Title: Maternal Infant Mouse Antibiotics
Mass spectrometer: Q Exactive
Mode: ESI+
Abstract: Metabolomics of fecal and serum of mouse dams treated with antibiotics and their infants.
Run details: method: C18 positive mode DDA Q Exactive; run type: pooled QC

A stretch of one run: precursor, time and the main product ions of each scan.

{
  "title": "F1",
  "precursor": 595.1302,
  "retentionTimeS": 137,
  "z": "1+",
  "masses": [205.7860,234.2496,237.1114,317.0472,318.0510,319.0445],
  "heights": [33,30,123,999,132,37]
}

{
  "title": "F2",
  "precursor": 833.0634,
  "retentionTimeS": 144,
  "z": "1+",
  "masses": [91.8909,109.9427,128.9158,181.1103,288.1098,293.0141,294.0168,326.0688,462.9070,627.1506,631.4407,662.1840,768.4563,774.8094],
  "heights": [107,52,53,53,51,999,110,51,48,53,59,53,65,53]
}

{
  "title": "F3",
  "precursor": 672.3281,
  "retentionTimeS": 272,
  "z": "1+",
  "masses": [268.0972,269.1006,286.1078,287.1114,314.1390,315.1426],
  "heights": [999,141,403,48,398,73]
}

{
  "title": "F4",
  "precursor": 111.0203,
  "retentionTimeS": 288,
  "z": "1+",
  "masses": [69.0451,87.0042,88.0044,89.0021,97.0097,98.0074,105.0034],
  "heights": [31,210,999,422,515,165,40]
}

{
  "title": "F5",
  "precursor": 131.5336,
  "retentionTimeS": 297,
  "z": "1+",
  "masses": [72.0810,72.9374,86.0967,87.0042,88.0044,89.0021,89.9399,91.8902,97.0097,98.0074,107.9506,113.9639,115.9642,117.9597],
  "heights": [50,51,163,378,999,375,56,64,345,229,48,272,444,163]
}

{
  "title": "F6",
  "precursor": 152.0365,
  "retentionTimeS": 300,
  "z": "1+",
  "masses": [68.9825,82.0140,86.9929,88.0043,100.0244,101.0252,102.0220,105.0034,110.0088,112.0064,128.0194,129.0199,130.0170,146.0301],
  "heights": [78,154,139,84,438,96,84,200,222,78,999,178,222,85]
}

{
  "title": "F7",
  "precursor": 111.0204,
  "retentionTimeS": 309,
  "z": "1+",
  "masses": [78.9991,87.0042,88.0044,89.0021,97.0097,98.0074,105.0034],
  "heights": [37,200,999,445,427,134,31]
}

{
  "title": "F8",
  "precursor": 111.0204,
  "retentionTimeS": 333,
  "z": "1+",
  "masses": [69.0451,87.0042,88.0044,89.0021,97.0097,98.0074,105.0035],
  "heights": [34,153,999,411,460,200,33]
}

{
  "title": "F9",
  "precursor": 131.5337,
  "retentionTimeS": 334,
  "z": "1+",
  "masses": [77.9991,86.0966,87.0042,88.0044,89.0021,97.0097,98.0074,100.0140,106.0149,111.0204,113.9638,115.9642,116.9721,117.9597],
  "heights": [37,102,190,999,405,378,185,35,31,40,185,365,52,125]
}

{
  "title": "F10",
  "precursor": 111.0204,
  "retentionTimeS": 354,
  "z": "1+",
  "masses": [87.0042,88.0044,89.0021,97.0097,98.0074,98.9615],
  "heights": [111,999,424,379,150,32]
}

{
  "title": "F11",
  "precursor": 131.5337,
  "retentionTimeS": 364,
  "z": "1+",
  "masses": [62.9295,78.9992,86.0966,87.0042,88.0044,89.0021,91.8918,97.0097,98.0073,100.0140,113.9640,115.9642,117.9596,121.9664],
  "heights": [70,60,132,121,999,521,42,568,199,69,78,442,178,101]
}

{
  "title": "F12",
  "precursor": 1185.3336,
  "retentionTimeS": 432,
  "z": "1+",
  "masses": [71.0859,86.0966,91.8923,124.9998,146.9820,184.0735,185.0771,204.2066,222.8640,387.3998,389.1784,619.8307,632.0980,1107.7163],
  "heights": [31,289,105,39,333,999,38,32,32,33,36,42,38,37]
}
